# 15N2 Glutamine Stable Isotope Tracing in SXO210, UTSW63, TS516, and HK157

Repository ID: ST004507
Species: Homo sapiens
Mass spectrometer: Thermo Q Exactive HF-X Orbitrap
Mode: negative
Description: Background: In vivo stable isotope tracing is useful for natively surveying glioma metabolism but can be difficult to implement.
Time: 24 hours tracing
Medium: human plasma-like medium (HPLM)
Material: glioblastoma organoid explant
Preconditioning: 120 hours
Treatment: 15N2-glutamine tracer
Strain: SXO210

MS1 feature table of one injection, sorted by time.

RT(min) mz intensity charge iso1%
5.25 154.947 3.7e5 - -
5.25 83.025 3.6e5 - -
5.25 292.892 1.7e5 - -
5.25 370.869 1.2e5 - -
5.25 310.902 1.0e5 - -
5.27 400.198 1.1e5 1 30
5.27 124.004 6.9e4 - -
5.27 356.899 5.2e4 - -
5.29 185.013 4.7e4 - -
5.32 158.970 1.2e5 - -
5.32 243.160 1.0e5 - -
5.34 179.035 9.7e4 - -
5.34 162.960 5.2e4 - -
5.36 286.954 5.7e4 - -
5.36 94.030 5.2e4 - -
5.40 96.960 2.7e5 - -
5.40 139.007 2.2e5 - -
5.40 196.065 1.7e5 - -
5.40 116.973 1.4e5 - -
5.40 124.007 6.1e4 - -
5.40 244.906 5.4e4 - -
5.40 343.995 5.1e4 - -
5.40 146.046 5.0e4 - -
5.42 83.025 3.5e5 - -
5.42 172.098 9.0e4 - -
5.42 573.293 6.9e4 - -
5.42 280.958 4.9e4 - -
5.44 174.829 1.0e5 - -
5.46 170.833 4.7e5 1 5
5.48 270.943 5.9e4 - -
5.48 260.880 5.5e4 - -
5.50 204.913 1.6e5 - -
5.50 168.034 5.4e4 - -
5.52 164.072 5.2e5 - -
5.52 168.836 2.7e5 - -
5.52 172.830 2.2e5 - -
5.52 286.917 1.3e5 - -
5.52 368.920 5.7e4 - -
5.52 118.970 4.8e4 - -
5.54 73.030 1.0e6 - -
5.54 106.041 5.5e5 - -
5.54 180.952 7.1e4 - -
5.56 196.065 1.6e5 - -
5.58 248.058 1.5e5 - -
5.58 137.996 1.3e5 - -
5.58 196.984 7.3e4 - -
5.58 479.302 6.2e4 - -
5.60 220.887 1.5e5 - -
5.60 302.891 1.2e5 - -
5.60 222.030 1.1e5 - -
5.60 96.977 1.1e5 - -
5.60 187.061 9.3e4 - -
5.60 179.014 7.0e4 - -
5.60 297.939 6.4e4 - -
5.62 132.012 1.1e5 - -
5.62 119.011 9.4e4 - -
5.62 140.987 8.0e4 - -
5.62 164.981 7.8e4 - -
5.62 262.049 6.9e4 - -
5.64 178.051 8.0e5 1 9
5.64 246.075 4.3e5 1 13
5.64 147.045 2.3e5 - -
5.64 204.971 1.8e5 - -
5.64 351.133 1.7e5 - -
5.64 165.069 1.6e5 - -
5.64 204.064 8.4e4 - -
5.64 87.047 7.2e4 - -
5.64 134.061 5.3e4 - -
5.64 224.028 5.1e4 - -
5.65 249.049 1.2e5 - -
5.65 119.059 1.2e5 - -
5.65 299.936 7.7e4 - -
5.65 256.156 5.7e4 - -
5.67 126.905 9.6e4 - -
5.67 286.974 6.6e4 - -
5.67 167.071 5.1e4 - -
5.69 124.004 6.6e4 - -
5.69 165.015 6.2e4 - -
5.69 264.032 4.9e4 - -
5.71 161.046 5.4e4 - -
5.73 202.109 1.5e5 - -
5.73 119.011 1.3e5 - -
5.73 114.980 8.3e4 - -
5.73 140.072 6.7e4 - -
5.73 194.989 6.1e4 - -
5.73 170.080 5.5e4 - -
5.73 136.863 5.4e4 - -
5.73 178.072 5.1e4 - -
5.75 176.093 7.2e5 1 7
5.75 262.130 1.5e5 - -
5.75 158.119 1.4e5 - -
5.75 371.059 1.3e5 - -
5.75 266.992 1.3e5 - -
5.75 140.986 1.0e5 - -
5.75 116.072 8.6e4 - -
5.75 218.140 7.4e4 - -
5.75 281.089 6.6e4 - -
5.75 188.057 6.3e4 - -
5.77 454.112 6.3e5 1 23
5.77 146.966 5.7e5 - -
5.77 131.084 2.3e5 - -
5.77 212.091 2.2e5 - -
5.77 134.865 9.3e4 - -
5.77 470.190 8.9e4 - -
5.77 552.193 7.5e4 - -
5.77 221.025 6.8e4 - -
5.77 303.050 6.7e4 - -
5.77 376.134 5.3e4 - -
5.79 349.077 5.1e5 1 12
5.79 119.037 2.7e5 - -
5.79 268.071 2.4e5 - -
5.79 289.056 2.4e5 - -
5.79 215.065 1.5e5 - -
5.79 157.013 1.1e5 - -
5.79 305.030 6.8e4 - -
5.79 478.162 6.6e4 - -
5.79 209.067 6.0e4 - -
5.81 135.031 4.5e5 - -
5.81 365.051 2.2e5 1 13
5.81 130.084 1.9e5 - -
5.81 130.115 1.9e5 - -
5.81 557.137 1.6e5 - -
5.81 325.033 1.1e5 - -
5.81 431.080 1.1e5 - -
5.81 447.054 1.0e5 - -
5.81 387.033 9.9e4 - -
5.81 165.059 7.8e4 - -
5.81 573.111 6.4e4 - -
5.81 101.080 5.7e4 - -
5.83 330.069 1.9e5 - -
5.83 267.154 1.3e5 - -
5.83 149.046 6.6e4 - -
5.83 158.082 5.7e4 - -
5.83 249.997 4.8e4 - -
5.85 83.025 3.9e5 - -
5.85 352.052 3.5e5 1 13
5.85 281.099 3.0e5 - -
5.85 109.041 2.6e5 - -
5.85 232.979 2.4e5 - -
5.85 132.057 1.2e5 - -
5.85 173.958 1.2e5 - -
5.85 368.025 1.1e5 - -
5.85 145.052 1.1e5 - -
5.85 91.030 1.0e5 - -
5.85 118.041 8.9e4 - -
5.85 134.036 8.7e4 - -
5.85 119.032 8.2e4 - -
5.85 107.025 6.6e4 - -
5.85 130.041 5.8e4 - -
5.85 124.052 5.6e4 - -
5.85 139.040 4.9e4 - -
5.86 87.045 8.4e5 - -
5.86 72.009 8.1e4 - -
5.86 300.107 7.2e4 - -
5.88 303.081 7.1e4 - -
5.88 146.082 6.7e4 - -
5.88 105.019 5.3e4 - -
5.90 265.930 1.2e5 - -
5.92 121.032 4.0e5 - -
5.92 199.849 2.7e5 - -
5.92 166.018 1.2e5 - -
5.92 226.870 1.0e5 - -
5.92 147.963 1.0e5 - -
5.92 127.897 8.8e4 - -
5.92 251.032 7.9e4 - -
5.92 124.004 7.0e4 - -
5.94 222.874 3.2e5 - -
5.94 224.871 2.5e5 - -
5.94 201.848 1.8e5 - -
5.94 148.970 1.8e5 - -
5.94 209.949 1.2e5 - -
5.94 273.076 1.1e5 - -
5.94 243.899 7.1e4 - -
5.94 223.919 5.7e4 - -
5.94 366.881 5.2e4 - -
5.96 130.051 1.7e5 - -
5.96 141.049 9.8e4 - -
5.96 141.013 8.4e4 - -
5.96 219.978 7.9e4 - -
5.96 130.992 7.9e4 - -
5.96 321.896 7.1e4 - -
5.96 112.004 6.4e4 - -
5.96 183.984 5.6e4 - -
5.96 231.944 4.9e4 - -
5.98 197.852 1.0e6 1 6
5.98 195.855 8.2e5 - -
5.98 162.940 6.7e5 - -
5.98 146.963 1.6e5 - -
5.98 99.009 1.1e5 - -
5.98 146.962 9.3e4 - -
5.98 289.102 9.2e4 - -
5.98 105.019 7.4e4 - -
5.98 249.956 7.2e4 - -
5.98 159.965 6.8e4 - -
5.98 123.989 6.8e4 - -
5.98 305.922 5.9e4 - -
5.98 363.907 5.5e4 - -
6.00 115.040 6.0e5 - -
6.00 119.011 1.5e5 - -
6.00 141.013 1.0e5 - -
6.00 226.870 7.5e4 - -
6.00 284.878 5.3e4 - -
6.00 331.959 4.7e4 - -
6.02 347.933 8.8e4 - -
6.04 215.065 1.1e5 - -
6.04 146.934 1.0e5 - -
6.06 156.963 8.9e4 - -
6.06 213.012 6.7e4 - -
6.06 281.904 4.9e4 - -
6.08 119.947 1.3e5 - -
6.08 156.912 7.1e4 - -
6.08 164.938 4.8e4 - -
6.10 143.991 4.9e5 - -
6.10 103.040 1.3e5 - -
6.10 232.976 7.6e4 - -
6.10 181.051 6.8e4 - -
6.12 101.981 1.7e5 - -
6.12 450.923 4.8e4 - -
6.13 106.041 4.2e5 - -
6.15 242.079 3.6e5 1 9
6.15 243.075 2.2e5 - -
6.15 172.830 1.9e5 - -
6.15 241.973 5.1e4 - -
6.17 203.083 7.8e5 - -
6.17 256.086 6.7e4 - -
6.17 174.829 5.9e4 - -
6.17 410.988 4.8e4 - -
6.19 302.948 1.4e5 - -
6.19 384.894 9.8e4 - -
6.21 246.981 2.6e5 - -
6.21 318.864 4.8e4 - -
6.21 213.150 4.8e4 - -
6.23 90.971 5.1e4 - -
6.25 360.990 7.9e4 - -
6.27 285.086 1.3e5 - -
6.27 286.917 1.3e5 - -
6.27 116.051 1.1e5 - -
6.27 124.004 9.3e4 - -
6.29 148.044 9.8e5 - -
6.29 187.089 9.4e5 - -
6.29 221.012 5.4e5 - -
6.29 114.024 4.3e5 - -
6.29 186.996 4.2e5 - -
6.29 230.047 2.7e5 - -
6.29 186.093 2.2e5 - -
6.29 187.022 1.5e5 - -
6.29 172.019 1.4e5 - -
6.29 211.009 1.4e5 - -
6.29 269.979 1.0e5 - -
6.31 242.967 4.8e5 1 22
6.31 129.017 2.3e5 - -
6.31 174.002 2.1e5 - -
6.31 133.031 1.9e5 - -
6.31 179.056 1.9e5 - -
6.31 300.112 1.4e5 - -
6.31 143.021 1.3e5 - -
6.31 426.962 1.1e5 - -
6.31 384.951 9.7e4 - -
6.31 248.058 9.5e4 - -
6.31 400.868 7.0e4 - -
6.31 466.897 6.3e4 - -
6.31 77.868 6.0e4 - -
6.33 87.009 9.8e5 - -
6.33 201.038 5.2e5 - -
6.33 225.211 4.5e5 - -
6.33 288.986 3.1e5 - -
6.33 270.976 2.6e5 - -
6.33 247.014 2.4e5 - -
6.33 192.998 2.3e5 - -
6.33 140.986 1.9e5 - -
6.33 157.012 1.5e5 - -
6.33 126.031 1.2e5 - -
6.33 196.065 1.2e5 - -
6.33 177.957 1.2e5 - -
6.33 300.490 1.1e5 - -
6.33 164.035 9.8e4 - -
6.33 210.959 9.4e4 - -
6.33 442.936 8.6e4 - -
6.33 135.027 8.2e4 - -
6.33 502.948 7.2e4 - -
6.33 231.036 7.0e4 - -
6.33 482.929 7.0e4 - -
6.35 225.212 3.9e5 - -
6.35 119.037 3.4e5 - -
6.35 122.022 2.5e5 - -
6.35 71.014 2.3e5 - -
6.35 99.009 1.6e5 - -
6.35 368.920 7.0e4 - -
6.35 77.857 6.5e4 - -
6.37 236.919 1.7e5 - -
6.37 352.105 1.1e5 - -
6.37 124.040 9.7e4 - -
6.37 133.051 7.0e4 - -
6.39 157.994 2.2e5 - -
6.39 478.986 9.1e4 - -
6.39 241.973 6.5e4 - -
6.41 106.041 3.7e5 - -
6.41 262.955 3.3e5 - -
6.41 220.945 2.7e5 - -
6.41 344.959 2.1e5 - -
6.41 318.922 1.4e5 - -
6.41 302.891 1.3e5 - -
6.41 220.887 1.3e5 - -
6.41 400.925 9.2e4 - -
6.41 286.974 9.1e4 - -
6.41 286.917 8.9e4 - -
6.41 134.036 7.1e4 - -
6.41 242.985 6.8e4 - -
6.42 328.985 1.3e5 - -
6.42 360.933 1.2e5 - -
6.42 328.046 8.8e4 - -
6.42 410.988 8.6e4 - -
6.42 202.029 5.1e4 - -
6.44 156.998 8.4e4 - -
6.44 141.013 7.6e4 - -
6.44 168.989 7.5e4 - -
6.44 174.829 5.7e4 - -
6.46 165.058 6.1e4 - -
6.46 157.027 5.4e4 - -
6.46 87.010 5.0e4 - -
6.48 141.048 1.7e5 - -
6.48 141.013 9.4e4 - -
6.48 354.973 8.3e4 - -
6.48 151.020 6.9e4 - -
6.48 421.002 6.9e4 - -
6.48 124.004 6.8e4 - -
6.48 174.829 6.1e4 - -
6.48 486.974 4.7e4 - -
6.50 108.020 2.7e5 - -
6.50 325.042 7.5e4 - -
6.50 99.045 5.2e4 - -
6.52 152.030 9.9e5 1 10
6.52 152.023 2.9e5 - -
6.52 232.925 1.8e5 - -
6.52 232.976 1.6e5 - -
6.52 236.004 1.3e5 - -
6.52 173.008 1.1e5 - -
6.52 233.029 8.4e4 - -
6.52 278.987 6.9e4 - -
6.52 248.925 6.1e4 - -
6.54 240.970 9.1e5 - -
6.54 105.020 3.9e5 - -
6.54 244.965 3.1e5 - -
6.54 83.025 1.8e5 - -
6.54 141.014 1.3e5 - -
6.54 360.990 1.0e5 - -
6.54 119.032 9.9e4 - -
6.54 215.129 7.5e4 - -
6.54 270.985 6.5e4 - -
6.54 216.997 4.9e4 - -
6.56 307.112 4.5e5 1 21
6.56 152.002 1.6e5 - -
6.56 214.022 1.5e5 - -
6.56 229.135 1.3e5 - -
6.56 202.026 1.1e5 - -
6.56 345.016 7.9e4 - -
6.56 115.021 7.5e4 - -
6.56 463.012 7.0e4 - -
6.56 168.050 5.8e4 - -
6.56 180.990 5.4e4 - -
6.56 228.951 5.3e4 - -
6.58 203.023 1.1e5 - -
6.58 138.988 9.3e4 - -
6.58 231.979 4.7e4 - -
6.60 151.028 2.7e5 - -
6.60 92.975 1.4e5 - -
6.60 158.127 5.2e4 - -
6.62 256.996 1.4e5 - -
6.64 196.059 4.5e5 1 6
6.64 225.212 1.2e5 - -
6.64 119.060 1.1e5 - -
6.66 74.025 3.6e5 - -
6.66 140.986 3.0e5 - -
6.66 117.075 2.4e5 - -
6.66 198.075 2.2e5 - -
6.66 198.038 1.4e5 - -
6.66 282.085 9.7e4 - -
6.66 251.101 7.0e4 - -
6.66 253.117 6.2e4 - -
6.66 212.033 5.3e4 - -
6.66 103.957 5.1e4 - -
6.66 199.034 5.0e4 - -
6.68 238.994 1.4e5 - -
6.68 129.032 6.3e4 - -
6.68 114.033 5.8e4 - -
6.70 101.063 1.4e5 - -
6.70 164.979 7.4e4 - -
6.71 99.009 1.2e5 - -
6.73 89.040 2.6e5 - -
6.73 381.010 1.5e5 - -
6.73 225.214 1.1e5 - -
6.73 466.954 5.1e4 - -
6.75 129.032 9.3e5 - -
6.75 160.977 8.2e4 - -
6.75 184.029 5.0e4 - -
6.75 136.863 5.0e4 - -
6.77 142.975 5.7e5 - -
6.77 202.988 4.3e5 1 8
6.77 210.039 2.9e5 - -
6.77 91.004 1.3e5 - -
